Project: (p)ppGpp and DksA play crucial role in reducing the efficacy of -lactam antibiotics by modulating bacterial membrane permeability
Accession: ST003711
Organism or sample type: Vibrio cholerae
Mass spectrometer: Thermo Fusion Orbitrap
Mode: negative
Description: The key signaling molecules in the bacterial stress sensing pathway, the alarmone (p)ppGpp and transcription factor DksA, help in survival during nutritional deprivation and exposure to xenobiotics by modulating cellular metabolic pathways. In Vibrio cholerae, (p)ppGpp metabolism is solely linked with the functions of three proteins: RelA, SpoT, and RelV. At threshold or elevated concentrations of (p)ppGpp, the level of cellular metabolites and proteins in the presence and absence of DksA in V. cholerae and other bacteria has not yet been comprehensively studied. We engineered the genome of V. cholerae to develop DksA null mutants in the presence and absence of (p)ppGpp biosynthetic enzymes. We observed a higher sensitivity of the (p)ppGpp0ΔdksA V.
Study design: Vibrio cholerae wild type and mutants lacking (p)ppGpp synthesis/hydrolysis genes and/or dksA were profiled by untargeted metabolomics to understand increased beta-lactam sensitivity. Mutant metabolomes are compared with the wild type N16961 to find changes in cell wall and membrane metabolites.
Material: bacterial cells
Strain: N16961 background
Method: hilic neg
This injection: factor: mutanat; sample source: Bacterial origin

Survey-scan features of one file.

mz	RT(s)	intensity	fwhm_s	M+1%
552.8765	427	2.5e4	5	-
576.8168	427	2.4e4	7	-
482.8441	427	2.3e4	7	-
650.8537	427	2.3e4	5	-
786.7676	427	2.1e4	7	-
118.9306	427	1.8e4	12	-
478.8396	427	1.8e4	7	-
526.8338	427	1.8e4	11	-
143.9704	427	1.8e4	9	-
592.8300	427	1.7e4	5	-
664.7648	427	1.7e4	7	-
230.9236	427	1.7e4	9	-
788.7660	427	1.6e4	7	-
288.8875	427	1.6e4	9	-
690.7891	427	1.5e4	7	-
624.8113	427	1.5e4	11	-
566.7875	427	1.4e4	9	-
742.7782	427	1.3e4	7	-
760.7437	427	1.2e4	5	-
592.8121	427	9.7e3	7	-
580.8212	427	9.4e3	7	-
264.9609	427	8.6e3	11	-
370.8513	427	8.2e3	7	-
626.8088	427	7.8e3	9	-
130.9572	427	7.6e3	35	-
120.9276	427	6.6e3	32	-
468.8285	427	6.4e3	7	-
232.9208	427	5.9e3	7	-
157.0152	429	5.0e4	7	-
156.9677	429	4.0e4	11	-
428.9771	432	5.5e4	9	-
179.0380	432	5.2e4	14	-
487.0006	432	4.6e4	7	-
102.9566	434	3.2e4	26	-
758.9674	434	2.5e4	10	-
266.9630	434	2.4e4	23	-
140.9929	436	3.5e4	21	-
348.9664	436	3.0e4	23	-
600.9709	436	2.7e4	23	-
748.9458	436	2.4e4	21	-
386.9439	436	2.3e4	27	-
518.9678	436	2.3e4	7	-
316.9841	436	2.1e4	23	-
717.9657	436	1.8e4	7	-
714.9551	437	4.3e4	20	-
260.9760	437	3.8e4	12	-
606.9705	437	3.8e4	12	-
579.9666	437	3.2e4	20	-
550.9495	437	3.0e4	10	-
402.9744	437	2.8e4	23	-
950.9276	437	2.4e4	9	-
528.9672	437	2.4e4	21	-
565.9692	437	2.2e4	23	-
329.9881	437	1.6e4	9	-
198.9755	439	5.2e4	26	-
803.9625	439	5.1e4	20	-
620.9678	439	5.0e4	20	-
194.9886	439	4.8e4	23	-
796.9575	439	4.7e4	18	-
446.9819	439	4.6e4	23	-
721.9595	439	4.5e4	20	-
446.9639	439	4.2e4	20	-
632.9525	439	4.1e4	12	-
320.9712	439	4.0e4	28	-
856.9459	439	3.8e4	7	-
830.9487	439	3.7e4	21	-
802.9539	439	3.6e4	21	-
512.9867	439	3.3e4	23	-
807.9909	439	3.1e4	16	-
504.9713	439	2.9e4	7	-
143.0252	439	2.9e4	12	-
639.9564	439	2.9e4	7	-
662.4719	439	2.7e4	16	-
682.9737	439	2.5e4	20	-
640.9640	439	2.4e4	18	-
767.9793	439	2.3e4	12	-
886.4683	439	2.3e4	16	-
171.0274	439	1.9e4	12	-
512.9722	439	1.9e4	9	-
484.9774	439	1.8e4	14	-
804.4651	439	1.8e4	7	-
666.9425	439	1.5e4	16	-
140.9630	439	1.4e4	11	-
669.4798	441	5.6e4	18	-
141.1153	441	5.5e4	21	-
912.9521	441	5.4e4	18	-
567.9860	441	5.4e4	20	-
687.0070	441	4.9e4	18	-
884.9572	441	4.8e4	12	-
545.9729	441	4.8e4	21	-
364.9610	441	4.7e4	23	-
553.0120	441	4.4e4	21	-
688.9740	441	4.3e4	20	-
831.0362	441	4.0e4	16	-
845.9677	441	3.9e4	18	38
647.9724	441	3.8e4	20	-
144.0244	441	3.6e4	23	-
304.9568	441	3.5e4	21	-
141.0686	441	3.3e4	23	-
84.9905	441	3.2e4	30	-
897.9468	441	3.0e4	18	-
994.9551	441	2.9e4	18	-
729.9753	441	2.8e4	20	-
855.4988	441	2.7e4	16	-
222.9783	441	2.7e4	23	-
658.9765	441	2.4e4	21	-
744.4745	441	2.3e4	20	-
695.9638	441	2.2e4	14	-
915.9900	441	2.1e4	11	-
140.9764	441	2.1e4	23	-
524.0046	441	1.8e4	18	-
140.9888	441	1.7e4	25	-
141.0481	441	1.5e4	21	-
140.9857	441	1.4e4	25	-
733.9412	441	1.2e4	9	-
140.5737	443	5.3e4	23	-
577.0099	443	5.2e4	21	-
947.0328	443	5.2e4	18	-
825.9760	443	4.8e4	18	57
141.4620	443	4.7e4	14	-
948.9817	443	4.5e4	13	-
907.9795	443	4.3e4	16	-
82.0032	443	3.6e4	21	-
966.9601	443	3.5e4	20	-
878.9608	443	3.4e4	18	-
225.1108	443	3.1e4	26	-
141.0863	443	2.7e4	18	-
942.9992	443	2.4e4	18	-
867.4797	443	2.2e4	14	-
837.9568	443	1.7e4	18	-
937.0006	444	4.7e4	13	-
140.9184	444	4.3e4	23	-
265.0168	444	3.1e4	25	-
764.9767	444	3.0e4	20	-
913.0395	444	3.0e4	14	-
978.0016	444	2.6e4	11	-
430.9691	444	2.3e4	21	-
989.9826	444	2.3e4	11	-
359.9983	444	2.2e4	20	-
126.9834	444	1.7e4	25	-
370.0113	444	1.6e4	11	-
126.9860	444	1.4e4	25	-
673.0282	446	5.7e4	18	-
944.5103	446	5.6e4	11	-
635.9917	446	5.3e4	18	-
884.0175	446	5.2e4	13	64
843.0168	446	5.1e4	14	-
784.9750	446	4.8e4	20	49
773.4955	446	4.2e4	11	-
679.0106	446	4.2e4	9	-
141.0870	446	3.7e4	16	-
961.5505	446	3.5e4	9	-
763.9652	446	3.4e4	21	-
305.0729	446	3.2e4	16	-
610.9880	446	3.2e4	18	-
685.9766	446	3.0e4	14	-
386.9308	446	2.9e4	16	-
845.4662	446	2.8e4	13	-
703.4726	446	2.7e4	20	-
141.0532	446	2.6e4	21	-
797.5435	446	2.6e4	13	-
140.9137	446	2.5e4	21	-
790.0339	446	2.4e4	11	-
223.0509	446	2.2e4	18	-
468.9025	446	2.0e4	18	-
904.9871	446	1.9e4	20	-
996.9906	448	5.3e4	13	69
925.0202	448	5.0e4	13	-
645.0167	448	4.8e4	13	-
897.5313	448	4.7e4	20	-
895.9997	448	4.7e4	13	-
756.0413	448	4.7e4	11	-
985.5122	448	4.4e4	11	-
347.0200	448	4.3e4	21	-
967.9692	448	4.1e4	16	-
528.9852	448	3.9e4	20	-
650.4911	448	3.8e4	14	-
866.9772	448	3.8e4	18	-
691.2084	448	3.2e4	16	-
960.9635	448	3.0e4	14	-
577.5662	448	2.4e4	14	-
609.4891	448	2.3e4	18	-
603.9733	448	2.0e4	16	-
143.9912	448	1.9e4	26	-
85.5932	448	1.3e4	11	-
927.9713	450	5.7e4	16	-
954.0405	450	5.6e4	9	-
874.4879	450	5.6e4	14	-
885.9655	450	5.6e4	18	-
833.4852	450	5.5e4	16	55
575.4955	450	5.1e4	16	-
303.6108	450	4.7e4	21	-
966.0217	450	4.4e4	7	-
879.5460	450	4.2e4	14	-
385.0085	450	3.8e4	18	-
691.4926	450	3.6e4	16	-
920.5487	450	3.5e4	13	-
140.9471	450	3.3e4	23	-
223.0616	450	3.2e4	20	-
802.5166	450	3.2e4	13	-
223.9084	450	3.1e4	21	-
554.4900	450	3.1e4	18	-
956.4906	450	3.0e4	13	-
669.9817	450	2.9e4	18	-
222.1368	450	2.7e4	21	-
726.9769	450	2.6e4	16	-
617.2261	450	2.3e4	21	-
363.9855	450	2.2e4	21	-
222.9812	450	2.1e4	23	-
414.0066	450	2.1e4	21	-
843.5174	450	2.0e4	13	-
949.4820	450	1.7e4	14	-
755.9538	450	1.7e4	20	-
546.9800	450	1.6e4	16	-
142.9959	452	5.6e4	46	-
942.9411	452	4.0e4	11	-
166.9937	452	3.8e4	26	-
951.9963	452	3.3e4	11	-
787.9888	452	3.3e4	16	-
223.0592	452	2.9e4	21	-
141.0402	452	2.6e4	23	-
141.2009	452	2.5e4	20	-
676.9646	453	5.0e4	9	-
712.9636	453	4.5e4	5	-
576.9520	453	4.1e4	5	-
418.9742	453	4.0e4	7	-
658.9552	453	3.8e4	9	-
606.9992	453	3.1e4	7	-
314.9691	453	2.8e4	27	-
368.9769	455	5.5e4	9	-
286.9739	455	3.9e4	7	-
232.9656	455	2.7e4	5	-
548.9572	455	2.6e4	7	-
134.0471	457	3.8e4	11	-
466.9540	457	2.3e4	9	-
302.9479	457	2.2e4	16	-
238.9682	457	1.8e4	16	-
304.9401	457	1.7e4	11	-
532.9258	457	1.2e4	9	-
450.9225	457	1.0e4	9	-
101.9807	457	6.5e3	32	-
524.9127	457	6.3e3	12	-
222.9369	459	2.1e4	12	-
384.9510	459	1.8e4	11	-
74.9617	459	1.4e4	27	-
402.9170	459	1.2e4	25	-
630.9032	459	1.1e4	14	-
418.9483	459	1.0e4	21	-
248.9397	459	9.4e3	21	-
368.9195	459	9.4e3	11	-
360.9065	459	8.2e3	16	-
646.9343	459	7.7e3	12	-
548.8998	459	7.5e3	19	-
648.9268	459	6.0e3	11	-
286.9166	459	6.0e3	12	-
662.9082	459	5.3e3	23	-
220.9446	460	2.7e4	25	-
154.0621	460	1.9e4	90	-
564.9311	460	1.1e4	16	-
566.9228	460	1.0e4	12	-
264.9535	460	8.4e3	9	-
171.0063	460	7.1e3	53	-
442.9092	460	7.0e3	18	-
143.1119	460	6.6e3	9	-
338.9426	460	6.3e3	35	-
606.8582	460	6.2e3	9	-
120.9486	460	5.6e3	41	-
296.9270	460	5.0e3	16	-
400.9249	462	1.4e4	23	-
484.9196	462	9.8e3	16	-
540.8868	462	7.5e3	11	-
646.8770	462	6.6e3	19	-
466.8967	462	5.5e3	34	-
134.0471	464	5.2e4	25	8
116.0715	464	2.3e4	370	-
336.9453	464	1.5e4	30	-
118.9516	464	1.4e4	34	-
582.8971	464	1.1e4	21	-
254.9421	464	1.1e4	48	-
380.9350	464	6.4e3	34	-
96.9219	464	5.4e3	55	-
462.9381	464	5.0e3	28	-
524.8553	464	5.0e3	18	-
115.0763	466	3.3e4	53	-
360.9324	466	3.2e4	53	-
500.8939	466	1.4e4	30	-
622.9157	466	1.1e4	23	-
622.8899	466	8.6e3	11	-
638.8637	466	8.5e3	25	-
232.9755	466	7.7e3	158	-
580.9052	466	7.6e3	35	-
299.0064	466	7.3e3	32	-
332.0593	466	6.9e3	21	-
600.8689	466	6.0e3	11	-
622.8326	466	6.0e3	28	-
564.8738	466	5.8e3	27	-
274.8874	466	5.8e3	55	-
135.0309	466	5.3e3	19	-
558.8537	466	5.3e3	21	-
574.8278	466	5.2e3	37	-
696.8488	466	5.0e3	23	-
442.9355	467	1.8e4	35	-
259.0226	467	1.4e4	90	-
320.9140	467	1.4e4	35	-
540.9126	467	1.1e4	51	-
298.9318	467	1.1e4	37	-
376.8805	467	9.4e3	23	-
299.1015	467	9.4e3	23	-
119.9468	467	9.2e3	74	-
502.8914	467	6.5e3	16	-
296.9528	467	6.4e3	76	-
278.9034	467	6.3e3	32	-
312.9008	467	5.5e3	39	-
378.8724	467	5.3e3	25	-
204.9133	467	5.0e3	18	-
322.9111	467	4.8e3	28	-
482.9281	469	1.1e4	19	-
458.8837	469	7.4e3	23	-
134.8647	469	6.6e3	120	-
384.8936	469	6.2e3	37	-
394.8464	469	5.2e3	23	-
158.1266	469	4.8e3	19	-
560.9151	469	4.7e3	28	-
376.9637	471	1.9e4	51	-
318.9218	471	1.6e4	55	-
598.8711	471	1.2e4	30	-
240.9080	471	9.7e3	41	-
614.8453	471	7.7e3	53	-
302.8905	471	7.5e3	39	-
540.8290	471	6.2e3	25	-
680.8743	471	6.1e3	23	-
434.9224	473	9.3e3	48	-
556.8605	473	8.0e3	27	-
312.8435	473	7.3e3	51	-
143.9154	473	7.3e3	66	-
476.8493	473	7.0e3	16	-
420.8885	473	6.9e3	50	-
196.9002	473	6.3e3	37	-
356.8905	473	6.1e3	39	-
208.9346	473	4.7e3	18	-
238.9108	475	2.2e4	48	-
294.9606	475	1.8e4	218	-
498.9020	475	9.6e3	30	-
556.8031	475	7.3e3	18	-
220.8873	475	7.2e3	101	-
141.0377	475	6.1e3	32	-
478.9121	475	5.8e3	42	-
177.0920	475	5.2e3	76	-
454.8678	475	4.9e3	39	-
416.8989	476	1.0e4	67	-
596.8791	476	6.3e3	32	-
375.2485	476	6.2e3	129	-
214.8663	476	5.3e3	44	-
380.8895	476	5.2e3	209	-
410.8778	476	4.7e3	30	-
396.9089	478	7.7e3	50	-
435.2697	478	7.4e3	117	-
256.9393	478	5.3e3	32	-
672.8060	478	5.0e3	18	-
336.8880	480	1.8e4	76	-
516.8678	480	9.9e3	48	-
572.8347	480	5.3e3	55	-
518.8654	480	5.2e3	46	-
392.8545	482	9.1e3	43	-
556.8864	482	9.1e3	41	-
338.8853	482	9.0e3	66	-
638.8067	482	6.1e3	46	-
296.8746	482	5.2e3	39	-
314.8407	482	4.9e3	110	-
135.8947	482	4.7e3	18	-
92.9278	483	4.2e4	87	-
374.2451	483	2.3e4	182	-
458.9095	483	1.3e4	96	-
418.8909	483	1.2e4	41	-
412.8178	483	6.7e3	119	-
135.0309	483	5.9e3	9	-
616.8427	483	4.8e3	23	-
130.0872	485	3.4e4	308	-
338.9889	485	2.5e4	101	-
78.9589	485	1.7e4	108	-
434.8647	485	1.1e4	69	-
180.8399	485	9.1e3	34	-
71.0136	485	8.4e3	112	-
134.0471	487	4.4e4	46	8
294.8773	487	8.7e3	64	-
514.8759	487	6.1e3	76	-
276.9499	487	5.8e3	44	-
134.0175	487	5.6e3	101	-
482.8705	487	5.5e3	57	-
236.9186	489	2.1e4	188	-
352.9192	489	1.4e4	60	-
474.8575	489	8.2e3	57	-
400.8675	489	7.5e3	57	-
330.8720	489	6.8e3	27	-
354.9167	489	6.4e3	83	-
280.9085	489	4.9e3	143	-
580.8478	489	4.9e3	44	-
474.9408	490	8.5e3	78	-
372.8644	490	7.6e3	53	-
426.8518	490	6.8e3	110	-
